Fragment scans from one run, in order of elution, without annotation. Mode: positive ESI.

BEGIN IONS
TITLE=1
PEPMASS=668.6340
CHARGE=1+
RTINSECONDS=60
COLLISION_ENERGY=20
59.0501 31
67.0805 31
89.0606 51
117.0914 38
133.0861 100
181.8560 32
199.1333 49
317.1937 35
352.8358 31
440.7451 34
543.7412 35
637.9413 31
END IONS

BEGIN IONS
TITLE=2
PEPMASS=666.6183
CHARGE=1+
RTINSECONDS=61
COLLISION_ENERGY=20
57.0346 9
59.0501 80
87.0447 38
89.0603 75
103.0394 22
111.0447 10
115.0761 17
117.0913 59
131.0708 10
133.0863 100
155.0705 16
175.0966 12
175.1327 29
177.1124 37
183.0880 8
199.0964 12
221.1376 14
233.1751 20
243.1237 15
476.3912 11
END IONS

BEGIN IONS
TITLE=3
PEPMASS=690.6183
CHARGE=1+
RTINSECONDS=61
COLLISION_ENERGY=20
87.0446 52
89.0603 82
117.0914 45
133.0864 99
171.1384 100
173.8947 35
298.8937 34
418.6854 36
END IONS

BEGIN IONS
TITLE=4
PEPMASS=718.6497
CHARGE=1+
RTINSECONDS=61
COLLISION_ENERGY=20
84.9831 52
89.0603 100
96.8961 53
104.8804 51
115.0762 50
129.0739 57
133.0862 87
177.1135 52
184.0742 73
211.9738 54
456.1374 59
526.6646 52
671.6754 58
END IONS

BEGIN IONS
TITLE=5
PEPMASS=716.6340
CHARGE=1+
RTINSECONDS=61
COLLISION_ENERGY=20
55.0849 6
57.0344 6
59.0501 18
87.0448 8
89.0605 100
95.0495 6
101.0602 40
117.0914 18
133.0862 67
175.0968 11
177.1125 29
204.8809 5
233.1740 7
239.1481 7
283.1750 9
327.1996 8
481.1268 6
548.3246 6
END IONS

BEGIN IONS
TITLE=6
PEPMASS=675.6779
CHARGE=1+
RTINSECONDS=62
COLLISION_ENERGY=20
59.0502 56
81.8981 33
87.0448 50
89.0602 76
117.0913 100
133.0865 42
229.9414 36
241.1816 38
346.7410 44
END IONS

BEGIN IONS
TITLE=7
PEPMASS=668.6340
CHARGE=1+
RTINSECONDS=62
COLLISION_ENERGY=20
89.0607 64
117.0912 58
133.0867 100
177.1116 56
199.1340 93
267.2386 57
308.2188 64
325.2137 49
467.1574 52
END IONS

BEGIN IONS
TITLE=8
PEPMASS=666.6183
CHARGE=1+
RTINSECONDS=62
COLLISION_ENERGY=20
59.0501 91
71.0728 57
71.0775 100
87.0449 24
89.0604 45
117.0914 61
133.0859 64
147.0659 11
175.1334 25
177.1127 26
233.1755 18
489.5732 9
615.3392 10
END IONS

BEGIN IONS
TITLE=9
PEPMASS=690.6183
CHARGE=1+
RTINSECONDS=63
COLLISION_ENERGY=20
73.0293 46
87.0447 49
89.0604 44
133.0862 70
151.0458 37
171.1383 100
177.1125 41
289.8366 32
655.4709 37
END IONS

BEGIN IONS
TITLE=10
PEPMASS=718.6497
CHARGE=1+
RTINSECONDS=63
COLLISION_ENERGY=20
90.9408 84
133.0853 87
327.1980 90
362.7961 74
429.4335 78
711.0338 100
END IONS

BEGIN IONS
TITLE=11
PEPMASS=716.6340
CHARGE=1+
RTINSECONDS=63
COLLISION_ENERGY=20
59.0501 45
87.0447 22
87.0630 11
89.0604 94
101.0603 73
117.0915 24
133.0863 100
134.0903 11
175.1326 14
177.1123 31
219.2190 11
221.1382 16
547.7140 12
END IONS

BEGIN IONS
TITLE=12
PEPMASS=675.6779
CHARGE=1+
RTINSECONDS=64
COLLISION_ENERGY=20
59.0501 100
62.0889 22
89.0603 28
117.0916 71
125.0548 20
133.0859 60
175.1336 26
177.1125 30
225.9568 23
278.8028 20
426.5036 25
END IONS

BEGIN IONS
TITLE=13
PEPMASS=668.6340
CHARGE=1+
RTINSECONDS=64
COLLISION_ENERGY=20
59.0501 94
83.9512 39
89.0604 79
133.0859 100
174.9281 46
199.1337 50
215.1291 55
234.9112 42
383.3165 46
END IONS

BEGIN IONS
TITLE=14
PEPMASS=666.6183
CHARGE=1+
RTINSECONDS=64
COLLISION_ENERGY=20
59.0501 100
73.0292 8
87.0445 9
89.0604 35
103.0399 7
110.9751 8
115.0757 10
117.0915 54
133.0864 36
175.0960 8
175.1328 31
177.1120 17
233.1739 14
281.0509 9
449.4482 9
END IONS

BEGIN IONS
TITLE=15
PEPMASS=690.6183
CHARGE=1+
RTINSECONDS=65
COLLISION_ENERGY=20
87.0448 52
89.0604 100
89.0754 39
127.0147 44
133.0858 72
171.1381 93
204.2565 51
360.9041 44
END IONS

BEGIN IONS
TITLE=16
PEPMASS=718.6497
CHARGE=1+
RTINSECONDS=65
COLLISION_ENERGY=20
73.0290 75
83.9441 82
89.0603 84
133.0859 100
289.2358 74
408.1398 72
527.3661 79
531.2844 83
650.3268 69
END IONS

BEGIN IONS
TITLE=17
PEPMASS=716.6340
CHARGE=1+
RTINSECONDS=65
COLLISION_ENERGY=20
59.0501 43
87.0451 18
89.0605 92
101.0604 100
117.0912 24
133.0860 100
175.1334 20
177.1124 38
193.0580 13
233.1756 13
248.7290 13
258.8684 12
344.8456 13
408.8907 12
443.4012 14
END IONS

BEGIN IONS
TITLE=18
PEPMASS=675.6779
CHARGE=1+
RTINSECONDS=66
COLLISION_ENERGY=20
50.0036 19
59.0502 80
73.0158 18
85.9919 17
86.0329 16
89.0605 44
104.8673 17
113.0602 17
117.0915 58
133.0864 54
175.1342 27
177.1127 36
227.2005 100
321.1315 19
516.0333 19
END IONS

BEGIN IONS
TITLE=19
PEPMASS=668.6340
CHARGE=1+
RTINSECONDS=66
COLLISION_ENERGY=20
59.0501 100
73.0295 59
84.9849 56
87.0450 74
89.0604 94
97.0252 62
110.9025 66
133.0853 75
180.9241 63
199.1337 73
231.0574 59
241.0969 62
437.1974 90
END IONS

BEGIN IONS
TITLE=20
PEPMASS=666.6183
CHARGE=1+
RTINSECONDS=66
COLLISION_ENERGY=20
59.0500 100
73.0295 19
87.0450 17
89.0605 50
103.0396 14
115.0756 12
117.0910 71
120.8752 11
131.0707 12
133.0865 53
157.8371 11
175.1330 31
177.1126 26
184.0266 10
227.2001 20
233.1747 21
321.1290 14
394.4604 12
437.1920 19
558.9199 12
620.9610 10
END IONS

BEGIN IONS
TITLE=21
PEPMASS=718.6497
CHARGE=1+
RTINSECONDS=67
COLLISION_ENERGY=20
89.0603 100
133.0862 89
154.1178 33
166.9835 30
227.1995 51
370.7620 30
437.1946 59
438.1947 75
END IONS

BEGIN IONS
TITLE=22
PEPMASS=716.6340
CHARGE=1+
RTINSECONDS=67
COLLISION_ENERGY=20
59.0502 64
82.8710 15
87.0452 22
89.0603 83
101.0605 100
117.0913 30
119.0856 29
133.0861 99
139.1109 13
177.1121 21
217.1460 16
233.1769 18
282.2805 23
283.2823 17
343.0375 15
391.7835 15
437.1939 55
438.1975 20
490.6837 17
END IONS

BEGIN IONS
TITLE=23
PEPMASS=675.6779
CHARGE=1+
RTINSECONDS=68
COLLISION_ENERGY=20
59.0501 26
87.0448 11
89.0604 43
95.0499 8
113.0603 6
117.0914 23
118.0947 6
125.8613 5
133.0861 43
175.1333 9
177.1120 15
199.0968 5
227.2007 100
227.2232 4
228.2053 8
283.1754 8
437.1924 27
496.3098 6
500.6999 5
END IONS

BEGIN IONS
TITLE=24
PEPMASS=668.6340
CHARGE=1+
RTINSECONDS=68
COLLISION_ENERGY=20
52.9306 21
59.0501 31
89.0602 54
133.0863 52
227.2016 32
280.7431 27
437.1948 100
452.7544 26
END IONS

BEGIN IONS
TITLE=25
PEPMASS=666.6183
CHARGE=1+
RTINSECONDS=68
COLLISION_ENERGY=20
57.0344 14
59.0501 100
73.0292 17
85.0055 10
87.0448 31
89.0604 53
101.0603 10
101.0963 15
115.0758 18
117.0916 90
123.1179 11
133.0862 60
175.1334 35
177.1122 28
227.2011 39
408.0139 10
437.1929 34
438.1983 14
536.7583 13
END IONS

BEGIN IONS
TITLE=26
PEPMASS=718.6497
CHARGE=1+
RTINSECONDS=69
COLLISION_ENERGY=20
71.0753 100
71.0794 17
87.0304 6
89.0604 29
119.0856 7
133.0864 23
155.0710 6
162.8572 6
177.1130 9
199.1693 9
227.2004 11
283.8055 7
420.7923 7
437.1938 20
438.1971 19
END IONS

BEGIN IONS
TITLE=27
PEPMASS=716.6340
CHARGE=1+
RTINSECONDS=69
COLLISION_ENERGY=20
59.0501 57
89.0604 56
101.0602 100
101.0962 12
117.0917 23
119.0860 55
131.0717 11
133.0861 38
159.1018 11
171.1387 14
177.1123 20
227.2004 25
282.2795 30
283.2817 32
437.1948 52
438.1950 15
690.9111 13
706.8075 15
END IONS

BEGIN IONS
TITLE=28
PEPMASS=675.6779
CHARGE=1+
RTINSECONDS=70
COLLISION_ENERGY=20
52.0631 3
59.0501 17
73.0292 6
86.9180 3
87.0448 10
89.0604 45
107.0709 3
111.0446 3
117.0913 18
118.0948 3
119.0857 5
123.0427 4
131.0703 3
133.0861 45
155.0707 4
168.8726 3
175.1336 6
177.1121 21
195.1237 4
199.0970 4
227.1776 4
227.2006 100
228.2050 12
239.1499 4
283.1766 4
287.1487 7
434.9085 3
437.1930 16
END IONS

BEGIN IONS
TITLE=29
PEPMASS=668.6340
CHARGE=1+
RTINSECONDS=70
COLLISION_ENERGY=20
87.0449 25
89.0605 65
97.0649 38
99.0449 31
109.0657 24
119.0859 48
133.0860 61
227.1998 46
297.9199 23
384.7112 29
437.1955 100
438.1977 28
END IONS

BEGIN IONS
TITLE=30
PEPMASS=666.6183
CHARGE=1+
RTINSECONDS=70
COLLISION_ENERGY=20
59.0501 100
73.0291 15
87.0447 22
89.0604 36
103.0398 16
115.0759 23
117.0915 62
119.0858 19
133.0862 54
175.1329 40
176.1380 12
177.1128 16
227.2005 41
233.1749 24
318.8635 12
437.1951 24
END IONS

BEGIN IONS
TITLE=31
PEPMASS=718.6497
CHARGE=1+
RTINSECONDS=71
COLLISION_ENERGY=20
58.0279 20
89.0603 90
107.1451 24
108.1438 25
133.0863 100
177.1123 63
199.1695 22
212.8897 21
227.1998 70
273.0467 24
437.1925 51
438.1972 41
END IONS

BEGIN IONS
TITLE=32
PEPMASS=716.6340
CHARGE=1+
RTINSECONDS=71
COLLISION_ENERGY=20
59.0501 14
71.0756 100
71.0793 13
73.9650 5
87.0449 6
89.0606 22
101.0602 40
107.0002 6
117.0915 17
119.0859 45
133.0864 16
146.0931 8
171.1386 10
175.1335 11
177.1127 17
227.2013 16
282.2790 21
283.2828 24
289.0004 6
411.2242 6
437.1940 22
438.2001 10
496.1819 6
END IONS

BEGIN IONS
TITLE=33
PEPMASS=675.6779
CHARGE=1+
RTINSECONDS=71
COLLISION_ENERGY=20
59.0501 16
73.0294 4
82.0861 3
87.0450 6
89.0604 42
95.0859 3
115.0756 4
117.0916 11
118.0951 4
131.0705 3
133.0862 44
134.0891 3
137.0596 4
155.0713 3
175.0968 3
175.1338 4
177.1122 13
192.8844 2
195.1219 3
199.0965 5
201.1122 3
221.1386 3
222.7947 2
227.2008 100
228.2043 9
239.1491 5
243.1240 3
283.1743 5
287.1499 6
331.1753 3
343.7524 2
371.2289 3
375.2035 3
437.1950 10
459.2816 3
620.5678 3
END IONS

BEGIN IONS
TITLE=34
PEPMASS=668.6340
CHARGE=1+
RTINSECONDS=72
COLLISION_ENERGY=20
59.0500 45
73.0293 37
89.0605 87
119.0862 39
133.0861 73
177.1119 46
227.2008 97
382.9054 38
437.1927 100
547.8690 46
548.8647 44
END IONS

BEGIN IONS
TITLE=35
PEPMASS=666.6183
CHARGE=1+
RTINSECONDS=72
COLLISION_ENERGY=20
59.0501 100
73.0292 13
87.0447 13
89.0603 50
115.0756 13
117.0915 77
133.0860 47
160.9845 14
175.1332 38
177.1115 11
227.2016 53
233.1741 22
405.2532 11
437.1942 38
457.1328 11
510.3221 13
601.8396 14
END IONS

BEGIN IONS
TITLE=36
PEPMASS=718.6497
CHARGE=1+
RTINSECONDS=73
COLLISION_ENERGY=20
87.0452 19
89.0604 100
119.0855 21
127.9542 18
133.0862 98
177.1124 51
199.1696 38
227.2001 89
358.8921 21
437.1901 29
438.1940 46
636.9022 20
661.7493 21
END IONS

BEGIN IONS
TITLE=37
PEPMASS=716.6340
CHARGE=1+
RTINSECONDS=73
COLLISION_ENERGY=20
56.8963 10
59.0502 44
67.0519 10
70.0733 9
87.0448 15
89.0605 39
101.0603 75
117.0918 20
119.0859 100
133.0653 12
133.0863 32
171.1384 32
175.1329 20
177.1126 13
227.2005 20
282.2803 37
283.2832 54
284.2860 22
437.1953 36
443.6566 12
511.3303 10
530.9386 12
END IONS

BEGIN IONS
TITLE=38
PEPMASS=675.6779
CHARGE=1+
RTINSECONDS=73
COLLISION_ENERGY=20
59.0500 9
71.0864 2
73.0293 3
87.0447 7
89.0604 43
95.0498 3
95.0862 3
99.0451 2
107.0709 2
111.0450 3
117.0912 10
118.0944 3
131.0705 2
133.0863 38
137.0597 3
151.0964 3
155.0703 3
175.0971 4
175.1329 3
177.1123 16
183.1745 4
195.1231 2
199.0967 4
227.1774 2
227.2007 100
227.2240 3
228.2045 12
239.1492 3
243.1236 3
283.1746 5
287.1496 5
331.1748 3
375.2012 3
437.1942 5
END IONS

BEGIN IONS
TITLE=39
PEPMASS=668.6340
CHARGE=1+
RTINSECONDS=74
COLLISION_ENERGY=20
72.8816 31
89.0603 97
97.0656 33
119.0858 38
133.0863 51
227.2008 100
228.2025 35
242.0306 30
255.2320 40
437.1955 88
438.2023 39
END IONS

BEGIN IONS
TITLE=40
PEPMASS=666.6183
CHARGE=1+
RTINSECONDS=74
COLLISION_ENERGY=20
59.0501 100
75.9061 12
89.0603 30
115.0745 14
117.0916 67
117.1174 12
119.0862 15
132.9715 13
133.0861 47
156.9457 13
175.1334 31
177.1120 14
227.2010 70
228.2039 18
233.1754 21
269.1013 14
437.1953 14
459.0952 15
519.9257 14
END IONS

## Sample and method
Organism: Homo sapiens
Mass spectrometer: Thermo Q Exactive Plus Orbitrap
Study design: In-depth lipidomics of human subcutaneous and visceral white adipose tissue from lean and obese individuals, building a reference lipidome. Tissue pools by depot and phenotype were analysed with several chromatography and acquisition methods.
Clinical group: lean
Material: adipose tissue
Run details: depot location: Subcutaneous
Project: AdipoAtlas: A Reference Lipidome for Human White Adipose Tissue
